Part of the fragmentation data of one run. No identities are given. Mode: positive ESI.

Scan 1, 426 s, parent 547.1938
511.034 : 4 / 407.055 : 6 / 366.126 : 7 / 338.110 : 20 / 337.099 : 100 / 336.999 : 5 / 336.071 : 6 / 316.999 : 5 / 258.946 : 5 / 257.931 : 3 / 234.086 : 6 / 233.097 : 7 / 233.072 : 18 / 206.107 : 7

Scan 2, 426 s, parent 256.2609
256.258 : 100 / 247.085 : 9 / 238.224 : 9 / 237.226 : 12 / 237.143 : 6

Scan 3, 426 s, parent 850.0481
850.038 : 29 / 808.987 : 13 / 808.006 : 100 / 691.840 : 14 / 675.948 : 32 / 656.979 : 14 / 639.424 : 13 / 563.946 : 16 / 538.121 : 13 / 449.957 : 13 / 409.161 : 17 / 392.915 : 31 / 365.133 : 27 / 337.097 : 28 / 337.062 : 20 / 330.875 : 14 / 315.100 : 13 / 312.140 : 13 / 302.191 : 16 / 227.025 : 17 / 215.004 : 17 / 194.186 : 22

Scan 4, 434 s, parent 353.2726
351.208 : 36 / 351.176 : 15 / 351.111 : 28 / 350.291 : 20 / 335.195 : 30 / 332.695 : 10 / 332.303 : 15 / 332.279 : 26 / 331.302 : 100 / 331.263 : 20 / 315.173 : 14 / 313.279 : 38 / 279.100 : 20 / 264.204 : 27 / 256.261 : 14 / 249.134 : 24 / 184.078 : 42 / 183.142 : 33 / 164.991 : 7 / 164.072 : 33 / 131.088 : 20 / 113.073 : 17

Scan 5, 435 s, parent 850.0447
850.055 : 46 / 809.010 : 22 / 808.954 : 50 / 808.016 : 100 / 807.917 : 22 / 627.164 : 26 / 451.941 : 21 / 436.926 : 21 / 431.968 : 32 / 407.054 : 18 / 395.149 : 25 / 381.180 : 15 / 365.119 : 23 / 337.092 : 21 / 314.163 : 20 / 299.922 : 29 / 285.067 : 17 / 236.959 : 18 / 227.181 : 26 / 226.228 : 20 / 212.914 : 21 / 184.080 : 17

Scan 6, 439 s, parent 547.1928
485.073 : 3 / 340.105 : 4 / 339.199 : 5 / 338.103 : 33 / 337.105 : 100 / 337.055 : 15 / 337.010 : 5 / 237.000 : 4 / 233.081 : 17 / 233.041 : 3 / 231.069 : 4 / 223.054 : 4 / 112.993 : 3

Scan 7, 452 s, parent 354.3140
352.421 : 7 / 351.287 : 11 / 349.212 : 10 / 335.210 : 17 / 332.312 : 36 / 331.304 : 100 / 331.226 : 4 / 313.294 : 13 / 311.288 : 9 / 297.154 : 7 / 240.054 : 9 / 117.072 : 11 / 97.041 : 11 / 95.013 : 16 / 79.018 : 10

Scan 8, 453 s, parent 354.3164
349.333 : 21 / 349.283 : 14 / 333.819 : 21 / 332.306 : 87 / 332.193 : 13 / 331.304 : 100 / 330.845 : 18 / 330.247 : 14 / 321.172 : 12 / 313.309 : 29 / 313.271 : 21 / 296.283 : 12 / 295.010 : 15 / 267.258 : 12 / 265.272 : 14 / 257.010 : 14 / 253.020 : 19 / 243.217 : 18 / 233.093 : 14 / 232.089 : 10 / 222.056 : 17 / 111.113 : 22

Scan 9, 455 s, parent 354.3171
354.314 : 84 / 349.313 : 20 / 349.277 : 9 / 333.306 : 14 / 332.295 : 22 / 331.302 : 100 / 315.250 : 11 / 313.295 : 22 / 313.264 : 6 / 313.070 : 11 / 312.356 : 5 / 304.984 : 8 / 184.074 : 23 / 184.040 : 13 / 167.111 : 15 / 117.077 : 10 / 117.061 : 8

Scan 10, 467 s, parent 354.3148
352.335 : 9 / 350.289 : 19 / 349.314 : 11 / 334.004 : 10 / 333.321 : 23 / 332.312 : 32 / 331.293 : 100 / 331.257 : 30 / 313.303 : 24 / 313.269 : 12 / 303.272 : 9 / 275.248 : 18 / 258.716 : 9 / 233.082 : 16 / 222.049 : 26 / 208.133 : 21 / 187.021 : 9 / 161.095 : 23 / 131.088 : 36 / 116.061 : 9 / 95.005 : 27 / 83.011 : 9

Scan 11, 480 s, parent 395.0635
393.304 : 11 / 377.314 : 19 / 338.110 : 11 / 338.048 : 11 / 337.108 : 100 / 337.039 : 18 / 335.164 : 10 / 330.888 : 9 / 290.301 : 5 / 243.092 : 6 / 147.121 : 11 / 135.073 : 6

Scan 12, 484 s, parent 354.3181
352.066 : 11 / 349.318 : 22 / 334.211 : 9 / 333.306 : 10 / 332.301 : 16 / 331.844 : 10 / 331.369 : 9 / 331.305 : 100 / 331.276 : 50 / 326.794 : 8 / 314.322 : 8 / 313.293 : 20 / 273.218 : 9 / 264.265 : 13 / 254.293 : 11 / 234.078 : 8 / 185.175 : 8 / 165.094 : 14 / 135.094 : 11 / 107.055 : 14 / 105.038 : 14 / 99.066 : 15

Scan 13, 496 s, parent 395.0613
393.245 : 12 / 393.143 : 22 / 390.225 : 19 / 342.807 : 9 / 338.101 : 15 / 338.080 : 18 / 337.104 : 100 / 337.070 : 43 / 334.289 : 6 / 321.086 : 5 / 315.359 : 9 / 193.161 : 12 / 155.172 : 9 / 135.114 : 30

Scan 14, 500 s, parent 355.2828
355.284 : 100 / 349.300 : 7 / 332.313 : 10 / 331.289 : 16 / 295.272 : 13 / 243.205 : 9 / 240.058 : 10 / 158.976 : 9 / 80.946 : 14

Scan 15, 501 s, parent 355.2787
355.283 : 100 / 331.871 : 12 / 310.302 : 7 / 225.780 : 5 / 225.056 : 11

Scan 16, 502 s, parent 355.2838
353.279 : 100 / 333.300 : 83 / 331.904 : 72 / 314.345 : 51 / 314.060 : 54 / 240.049 : 52 / 217.045 : 26

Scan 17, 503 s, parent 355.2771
355.272 : 100 / 335.179 : 8 / 331.277 : 16 / 314.308 : 8 / 297.133 : 7 / 279.322 : 13 / 261.223 : 13 / 233.089 : 8 / 222.059 : 7 / 155.106 : 13 / 149.052 : 13

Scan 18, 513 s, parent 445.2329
445.228 : 100 / 443.368 : 21 / 443.328 : 18 / 391.775 : 19 / 333.081 : 27 / 315.095 : 19 / 261.096 : 10 / 259.034 : 14 / 233.054 : 9

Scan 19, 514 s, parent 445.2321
443.337 : 95 / 442.374 : 42 / 385.135 : 83 / 366.280 : 69 / 344.165 : 47 / 315.041 : 49 / 271.760 : 22 / 261.159 : 21 / 260.027 : 46 / 259.042 : 53 / 250.896 : 23 / 250.079 : 72 / 233.084 : 47 / 233.052 : 74 / 199.034 : 22 / 149.068 : 100 / 112.113 : 43

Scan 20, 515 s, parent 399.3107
399.309 : 100 / 366.278 : 7 / 338.111 : 12 / 337.101 : 21 / 336.977 : 12 / 333.166 : 5 / 316.979 : 4 / 285.266 : 7 / 259.246 : 8 / 247.035 : 7 / 233.231 : 8 / 222.129 : 14 / 139.140 : 11 / 135.109 : 8

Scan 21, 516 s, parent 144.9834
144.982 : 100 / 121.965 : 52

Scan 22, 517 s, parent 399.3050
399.306 : 100 / 382.369 : 12 / 348.197 : 4 / 339.188 : 4 / 338.103 : 15 / 338.072 : 8 / 337.113 : 6 / 315.042 : 8 / 231.920 : 14 / 210.162 : 4 / 189.147 : 9 / 165.151 : 13 / 163.032 : 7 / 109.100 : 19 / 91.053 : 11

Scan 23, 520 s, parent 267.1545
267.157 : 100 / 251.215 : 13 / 249.197 : 18 / 249.125 : 11 / 247.209 : 13 / 168.140 : 9 / 99.040 : 9

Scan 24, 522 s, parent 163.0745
105.034 : 100

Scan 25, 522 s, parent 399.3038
399.305 : 100 / 397.346 : 21 / 397.309 : 19 / 397.181 : 7 / 383.289 : 10 / 382.304 : 11 / 380.313 : 25 / 375.353 : 6 / 361.146 : 9 / 338.121 : 16 / 337.110 : 14 / 337.077 : 29 / 285.272 : 5 / 234.230 : 16 / 233.068 : 20 / 149.030 : 13 / 105.038 : 16

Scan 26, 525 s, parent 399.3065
399.306 : 100 / 397.378 : 7 / 397.203 : 10 / 338.333 : 9 / 337.105 : 22 / 337.026 : 11 / 322.237 : 11 / 198.925 : 14 / 187.154 : 14 / 184.208 : 16

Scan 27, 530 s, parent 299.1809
299.183 : 100 / 280.911 : 5 / 279.334 : 5 / 221.208 : 22 / 195.027 : 5

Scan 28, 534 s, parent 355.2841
353.258 : 90 / 309.071 : 100 / 308.056 : 58 / 253.202 : 58 / 163.055 : 68

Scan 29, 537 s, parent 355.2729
353.348 : 100 / 353.214 : 65 / 352.971 : 28 / 223.039 : 17 / 197.052 : 26

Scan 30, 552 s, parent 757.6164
757.617 : 100 / 755.635 : 5 / 755.596 : 5 / 754.648 : 3 / 753.647 : 3 / 621.391 : 4 / 615.495 : 4 / 589.489 : 6 / 505.337 : 5 / 471.322 : 5 / 445.217 : 8 / 445.157 : 3 / 438.296 : 6 / 397.379 : 3 / 337.103 : 8 / 273.188 : 4 / 244.161 : 6 / 233.181 : 4 / 233.082 : 3 / 184.031 : 3 / 175.128 : 3 / 117.079 : 5

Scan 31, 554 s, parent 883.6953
883.687 : 100 / 881.679 : 12 / 881.561 : 6 / 880.655 : 7 / 879.520 : 7 / 863.640 : 7 / 748.648 : 8 / 601.278 : 6 / 599.440 : 8 / 597.395 : 6 / 588.445 : 7 / 515.326 : 6 / 513.343 : 6 / 483.364 : 9 / 397.210 : 8 / 366.127 : 7 / 337.092 : 9 / 310.282 : 6 / 202.018 : 6 / 175.054 : 7 / 173.125 : 6 / 117.085 : 7

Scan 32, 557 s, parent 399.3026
399.306 : 100 / 397.361 : 9 / 397.274 : 5 / 339.220 : 6 / 299.148 : 6 / 257.185 : 10 / 212.248 : 4 / 181.122 : 7 / 174.120 : 9 / 93.068 : 10

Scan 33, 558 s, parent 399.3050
399.303 : 100 / 397.373 : 8 / 397.289 : 16 / 397.255 : 17 / 337.094 : 18 / 233.084 : 18 / 182.820 : 4 / 117.070 : 17 / 105.033 : 20 / 97.078 : 5

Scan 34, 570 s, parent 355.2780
353.196 : 79 / 347.162 : 29 / 240.019 : 26 / 211.145 : 100 / 191.818 : 29 / 142.932 : 71 / 97.958 : 29

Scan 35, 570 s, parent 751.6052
751.601 : 100 / 749.698 : 3 / 749.565 : 2 / 747.530 : 2 / 733.522 : 2 / 677.392 : 3 / 638.014 : 2 / 495.312 : 3 / 408.349 : 5 / 405.336 : 3 / 383.332 : 4 / 327.061 : 3 / 310.282 : 4 / 301.164 : 2 / 292.211 : 2 / 284.254 : 4 / 283.272 : 3 / 280.308 : 2 / 280.145 : 2 / 255.163 : 3 / 115.076 : 3 / 81.033 : 3

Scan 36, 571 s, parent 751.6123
751.604 : 100 / 749.653 : 2 / 749.491 : 3 / 748.650 : 3 / 748.583 : 3 / 748.518 : 3 / 619.229 : 2 / 505.338 : 3 / 477.343 : 2 / 387.191 : 2 / 362.079 : 2 / 338.180 : 2 / 338.112 : 2 / 316.996 : 2 / 284.266 : 4 / 283.190 : 2 / 275.192 : 2 / 176.139 : 3 / 159.138 : 2 / 157.124 : 3 / 155.097 : 3 / 138.832 : 2

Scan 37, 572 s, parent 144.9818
144.980 : 95 / 131.964 : 8 / 123.959 : 16 / 123.867 : 10 / 121.966 : 100 / 121.944 : 8

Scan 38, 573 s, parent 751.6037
751.603 : 100 / 749.599 : 4 / 749.556 : 4 / 748.546 : 2 / 747.608 : 2 / 667.604 : 2 / 549.421 : 2 / 469.331 : 2 / 404.048 : 2 / 365.133 : 2 / 363.213 : 2 / 337.110 : 2 / 310.287 : 2 / 309.281 : 2 / 283.263 : 4 / 281.249 : 2 / 280.185 : 2 / 173.159 : 2 / 132.980 : 1 / 117.087 : 3 / 101.053 : 2 / 100.071 : 2

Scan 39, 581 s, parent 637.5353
637.534 : 100 / 635.557 : 9 / 635.477 : 5 / 622.269 : 6 / 618.591 : 5 / 618.559 : 5 / 618.527 : 5 / 588.896 : 7 / 461.339 : 8 / 440.297 : 4 / 407.778 : 3 / 406.366 : 4 / 397.074 : 6 / 385.289 : 3 / 383.316 : 5 / 365.103 : 5 / 353.276 : 7 / 337.092 : 7 / 263.252 : 6

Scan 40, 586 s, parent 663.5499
663.553 : 100 / 660.616 : 3 / 635.062 : 3 / 595.223 : 6 / 551.289 : 5 / 497.413 : 4 / 492.476 : 4 / 437.145 : 6 / 407.282 : 8 / 383.336 : 6 / 380.372 : 7 / 366.154 : 8 / 365.139 : 6 / 327.063 : 5 / 308.200 : 5 / 285.275 : 5 / 283.250 : 7 / 231.063 : 7 / 217.200 : 7 / 208.135 : 10 / 156.099 : 6 / 147.890 : 6

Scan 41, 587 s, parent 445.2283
443.365 : 68 / 443.341 : 53 / 443.312 : 51 / 401.134 : 73 / 400.253 : 18 / 389.185 : 29 / 375.205 : 35 / 343.254 : 26 / 333.127 : 43 / 333.101 : 70 / 315.108 : 35 / 282.689 : 19 / 280.016 : 19 / 259.054 : 34 / 251.005 : 19 / 233.078 : 100 / 177.009 : 16

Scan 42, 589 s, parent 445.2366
445.237 : 100 / 443.326 : 14 / 443.267 : 5 / 443.204 : 10 / 441.970 : 7 / 439.007 : 5 / 406.763 : 4 / 389.152 : 8 / 333.096 : 9 / 315.103 : 13 / 315.069 : 8 / 288.109 : 11 / 273.844 : 4 / 259.046 : 9 / 226.045 : 6 / 195.031 : 9 / 179.071 : 11 / 179.059 : 11 / 159.022 : 11 / 106.095 : 4

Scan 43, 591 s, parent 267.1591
267.162 : 100 / 237.807 : 5

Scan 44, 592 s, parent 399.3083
399.310 : 100 / 394.176 : 5 / 352.847 : 11 / 337.112 : 17 / 261.102 : 9 / 160.976 : 8 / 97.021 : 4

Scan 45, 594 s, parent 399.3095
399.307 : 100 / 397.327 : 16 / 337.102 : 37 / 337.050 : 16 / 284.793 : 9 / 262.114 : 12 / 187.895 : 8 / 141.174 : 10

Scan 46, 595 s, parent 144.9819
144.980 : 70 / 131.960 : 20 / 122.969 : 10 / 121.965 : 100 / 103.949 : 11

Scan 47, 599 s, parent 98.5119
96.010 : 100 / 89.932 : 51 / 87.003 : 12 / 78.002 : 73

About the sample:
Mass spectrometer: maXis
Method: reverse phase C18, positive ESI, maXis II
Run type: blank
Title: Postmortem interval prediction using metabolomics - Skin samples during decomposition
